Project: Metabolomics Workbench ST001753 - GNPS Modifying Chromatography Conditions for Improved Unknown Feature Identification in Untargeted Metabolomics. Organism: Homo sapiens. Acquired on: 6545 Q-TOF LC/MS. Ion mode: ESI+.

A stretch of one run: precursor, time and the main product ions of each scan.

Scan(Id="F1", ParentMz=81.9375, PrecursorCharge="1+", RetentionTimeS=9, mz_array=[53.0389, 81.9362], intensity_array=[90, 100])

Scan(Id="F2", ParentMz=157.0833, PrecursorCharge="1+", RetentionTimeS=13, mz_array=[51.9406, 56.9403, 72.9846, 73.0519, 82.9583, 83.9294, 83.9557, 93.0673, 94.9425, 96.9379, 96.9584, 97.0632, 115.9574, 138.9517, 140.1782], intensity_array=[25, 20, 28, 7, 13, 75, 5, 17, 19, 57, 35, 42, 15, 100, 5])

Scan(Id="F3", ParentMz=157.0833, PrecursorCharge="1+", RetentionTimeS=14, mz_array=[51.9378, 52.9473, 67.9342, 68.9429, 70.9423, 83.9272, 92.9660, 96.9368, 96.9820, 97.9382, 112.9870, 115.9517, 120.9509, 124.9690, 127.0514, 138.9514, 138.9820, 139.0828], intensity_array=[4, 27, 11, 18, 26, 6, 31, 71, 2, 6, 23, 22, 26, 18, 8, 100, 5, 6])

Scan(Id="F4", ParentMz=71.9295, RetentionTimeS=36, mz_array=[40.0151, 42.0343, 44.0503, 55.0546, 55.3202, 55.9349, 56.0503, 56.9660, 57.0569, 57.1894, 71.9286], intensity_array=[3, 28, 94, 48, 12, 65, 44, 5, 91, 5, 100])

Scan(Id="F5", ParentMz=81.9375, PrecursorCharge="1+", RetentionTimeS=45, mz_array=[40.9883, 41.0050, 50.9893, 53.9391, 55.0541, 67.0406], intensity_array=[100, 68, 37, 44, 40, 29])

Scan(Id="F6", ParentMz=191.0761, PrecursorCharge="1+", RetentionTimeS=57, mz_array=[62.9823, 63.0119, 173.0268, 191.0770], intensity_array=[100, 5, 41, 12])

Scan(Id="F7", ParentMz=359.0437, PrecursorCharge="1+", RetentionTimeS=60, mz_array=[126.9732, 132.0031, 134.0197, 146.0160, 153.9830, 160.0305, 164.9188, 191.0380, 199.9882, 204.0217, 226.1585, 255.0331, 257.0456, 258.0421, 269.0454, 297.0336, 301.0028, 301.0357, 313.0251, 315.0490, 316.0554, 359.0424], intensity_array=[2, 13, 9, 4, 4, 2, 9, 3, 13, 13, 3, 17, 3, 11, 74, 4, 5, 33, 6, 3, 4, 100])

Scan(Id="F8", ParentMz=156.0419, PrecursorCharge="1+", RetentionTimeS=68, mz_array=[68.0486, 110.0729, 112.0545, 156.0399], intensity_array=[31, 100, 39, 85])

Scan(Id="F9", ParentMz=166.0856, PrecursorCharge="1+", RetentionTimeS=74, mz_array=[58.0661, 122.0931, 166.0831], intensity_array=[25, 15, 100])

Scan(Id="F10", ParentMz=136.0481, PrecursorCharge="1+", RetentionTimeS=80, mz_array=[80.0486, 136.0476], intensity_array=[97, 100])

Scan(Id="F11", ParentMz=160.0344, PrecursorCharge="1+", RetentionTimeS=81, mz_array=[55.0533, 60.0819, 83.0506, 101.0604, 160.0333], intensity_array=[71, 66, 100, 32, 19])

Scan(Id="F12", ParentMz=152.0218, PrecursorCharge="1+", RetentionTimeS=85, mz_array=[53.0136, 80.9753, 81.0093, 109.9908, 110.0210, 120.0785, 121.0636, 134.0599, 135.0362], intensity_array=[36, 100, 4, 77, 3, 18, 55, 27, 10])

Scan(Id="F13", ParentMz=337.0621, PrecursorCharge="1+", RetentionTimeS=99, mz_array=[62.9822, 72.0811, 103.9835, 132.0026, 138.0523, 146.0184, 160.0343, 175.0447, 178.0083, 182.0416, 203.0755, 204.0233, 217.0547, 221.0502, 233.0499, 235.0662, 247.0653, 261.0439, 275.0612, 279.0551, 293.0713, 337.0611], intensity_array=[2, 2, 2, 13, 7, 7, 3, 6, 6, 2, 21, 33, 5, 2, 9, 2, 10, 3, 2, 23, 2, 100])

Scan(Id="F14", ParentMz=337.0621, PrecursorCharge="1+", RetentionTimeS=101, mz_array=[62.9809, 72.0797, 103.9840, 132.0020, 138.0510, 146.0173, 160.0330, 175.0437, 178.0072, 182.0394, 189.0594, 203.0750, 204.0225, 217.0531, 221.0493, 233.0478, 235.0645, 247.0638, 261.0438, 279.0547, 293.0703, 337.0596], intensity_array=[1, 1, 1, 11, 8, 7, 2, 8, 5, 1, 2, 23, 35, 5, 2, 8, 2, 6, 3, 24, 2, 100])

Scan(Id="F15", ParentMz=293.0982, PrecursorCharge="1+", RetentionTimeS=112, mz_array=[56.0411, 60.0360, 74.0509, 86.0507, 88.0297, 102.0445, 104.0594, 114.0444, 132.0545, 133.0575, 160.0489, 161.0530, 247.0799], intensity_array=[3, 3, 6, 8, 11, 4, 1, 12, 100, 2, 98, 2, 2])

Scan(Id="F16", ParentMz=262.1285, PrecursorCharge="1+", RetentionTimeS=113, mz_array=[55.0492, 57.0282, 69.0278, 72.0754, 84.0747, 85.0221, 87.0259, 97.0220, 102.0847, 112.0324, 114.0843, 118.0795, 127.0317, 130.0791, 143.0503, 150.0836, 161.0605, 180.0928, 198.1043, 216.1149, 234.1258, 244.1096], intensity_array=[6, 6, 12, 97, 38, 15, 16, 17, 22, 9, 15, 19, 14, 24, 12, 11, 10, 6, 42, 100, 6, 44])

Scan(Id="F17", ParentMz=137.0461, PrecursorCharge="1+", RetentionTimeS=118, mz_array=[55.0225, 67.0218, 82.0323, 83.0165, 91.0459, 92.0163, 92.0493, 94.0316, 108.0430, 110.0263, 119.0264, 120.0103, 120.0429], intensity_array=[20, 6, 26, 3, 8, 4, 18, 46, 2, 99, 100, 8, 2])

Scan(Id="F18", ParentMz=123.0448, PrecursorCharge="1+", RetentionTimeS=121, mz_array=[41.0351, 51.0188, 53.0342, 65.0334, 67.0494, 77.0334, 78.0285, 80.0442, 95.0436, 96.0381, 106.0225], intensity_array=[2, 7, 4, 2, 6, 100, 21, 77, 43, 4, 2])

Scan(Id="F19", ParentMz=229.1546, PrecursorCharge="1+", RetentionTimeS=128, mz_array=[55.0140, 58.0620, 59.0695, 60.0772, 70.0613, 96.0769, 114.0504, 114.0863, 116.0669, 124.0711, 142.0812, 170.0753], intensity_array=[2, 17, 3, 32, 72, 5, 12, 3, 2, 15, 100, 3])

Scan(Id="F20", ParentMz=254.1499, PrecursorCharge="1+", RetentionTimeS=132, mz_array=[43.0152, 56.0461, 82.0488, 83.0574, 93.0409, 95.0568, 99.0770, 110.0670, 111.0523, 111.0701, 112.0832, 138.0612, 150.0974, 156.0713, 163.1172, 180.1206, 181.1275, 190.1286, 193.1274, 208.1392, 209.1238, 210.1579], intensity_array=[16, 2, 1, 3, 4, 22, 4, 100, 1, 2, 9, 1, 1, 13, 1, 4, 1, 6, 7, 97, 6, 2])

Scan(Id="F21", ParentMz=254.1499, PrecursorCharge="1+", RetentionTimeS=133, mz_array=[43.0154, 82.0488, 83.0573, 93.0409, 95.0565, 99.0762, 110.0674, 111.0499, 112.0828, 135.0854, 156.0721, 180.1198, 181.1293, 190.1292, 193.1285, 208.1394, 208.1968, 209.1259, 210.1535, 236.1109, 236.1353], intensity_array=[30, 3, 4, 2, 14, 6, 100, 1, 6, 2, 21, 5, 2, 8, 7, 92, 1, 6, 5, 1, 2])

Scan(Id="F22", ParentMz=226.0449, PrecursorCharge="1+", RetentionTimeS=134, mz_array=[43.0258, 81.0308, 81.0654, 84.9598, 107.0819, 118.1581, 118.9913, 128.0124, 128.0535, 164.0745, 183.1613], intensity_array=[17, 7, 4, 40, 35, 14, 100, 91, 4, 12, 20])

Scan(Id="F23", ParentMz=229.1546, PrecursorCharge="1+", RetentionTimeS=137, mz_array=[58.0605, 59.0684, 60.0763, 68.0445, 70.0601, 96.0745, 98.0542, 114.0492, 114.0861, 116.0642, 124.0697, 126.0849, 142.0798, 170.0736], intensity_array=[13, 6, 30, 2, 88, 2, 1, 12, 3, 2, 14, 2, 100, 6])

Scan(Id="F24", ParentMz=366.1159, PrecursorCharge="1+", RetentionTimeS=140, mz_array=[96.9175, 143.0265, 168.0577, 176.0603, 184.0675, 184.9724, 201.0549, 202.0632, 204.0571, 216.0560, 238.0774, 246.0673, 250.0773, 268.0887, 276.0773, 286.0995, 300.0802, 304.1095, 322.1177, 330.0883, 348.0995, 366.1106], intensity_array=[3, 21, 2, 3, 4, 4, 10, 4, 24, 2, 2, 38, 2, 7, 4, 12, 2, 6, 4, 5, 11, 100])

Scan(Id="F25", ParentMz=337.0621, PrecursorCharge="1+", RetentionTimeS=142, mz_array=[62.9791, 103.9806, 131.9996, 138.0495, 146.0155, 175.0396, 178.0054, 182.0363, 189.0545, 203.0720, 204.0199, 217.0545, 221.0451, 229.0486, 233.0453, 235.0635, 247.0620, 261.0406, 279.0518, 291.0440, 293.0690, 337.0577], intensity_array=[3, 3, 11, 11, 10, 6, 5, 3, 1, 22, 38, 5, 2, 1, 6, 3, 8, 2, 24, 3, 2, 100])

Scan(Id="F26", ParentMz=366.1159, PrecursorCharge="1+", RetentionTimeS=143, mz_array=[113.0185, 143.0275, 168.0583, 176.0626, 184.0693, 192.0333, 201.0566, 202.0648, 204.0578, 234.9731, 246.0694, 247.0714, 250.0761, 268.0884, 276.0799, 286.1006, 301.0884, 304.1095, 322.1225, 330.0904, 348.1026, 366.1111], intensity_array=[2, 18, 2, 2, 2, 3, 8, 8, 14, 2, 34, 2, 2, 7, 2, 14, 1, 4, 4, 7, 10, 100])

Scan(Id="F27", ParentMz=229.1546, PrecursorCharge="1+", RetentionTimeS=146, mz_array=[58.0634, 59.0715, 60.0791, 68.0469, 70.0633, 72.0792, 96.0782, 98.0575, 114.0527, 114.0892, 116.0682, 124.0732, 126.0886, 142.0837, 170.0785, 229.1514], intensity_array=[10, 3, 15, 1, 41, 1, 1, 1, 3, 1, 1, 6, 1, 46, 4, 100])

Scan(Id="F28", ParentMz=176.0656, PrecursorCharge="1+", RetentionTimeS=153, mz_array=[60.0533, 68.0475, 70.0645, 71.0685, 82.0600, 100.0748, 103.0466, 117.0474, 130.0264, 158.1170, 159.0718, 176.0632], intensity_array=[24, 20, 3, 34, 24, 38, 26, 11, 17, 25, 23, 100])

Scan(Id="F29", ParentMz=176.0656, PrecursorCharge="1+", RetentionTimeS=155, mz_array=[47.0363, 58.0361, 61.0578, 70.0636, 71.0488, 71.0676, 84.0435, 112.0204, 113.0688, 130.0331, 130.0785, 133.0625, 174.1001, 176.0639], intensity_array=[23, 5, 22, 47, 22, 62, 33, 17, 30, 31, 1, 9, 23, 100])

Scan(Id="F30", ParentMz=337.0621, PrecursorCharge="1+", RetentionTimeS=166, mz_array=[103.9842, 116.0151, 132.0030, 134.0181, 138.0506, 146.0174, 162.0183, 175.0450, 176.0657, 178.0070, 198.0213, 203.0753, 204.0237, 217.0577, 221.0500, 233.0512, 235.0665, 247.0636, 273.0523, 279.0547, 293.0690, 337.0602], intensity_array=[4, 4, 10, 3, 7, 7, 3, 6, 7, 4, 4, 16, 41, 6, 3, 5, 5, 8, 4, 23, 3, 100])
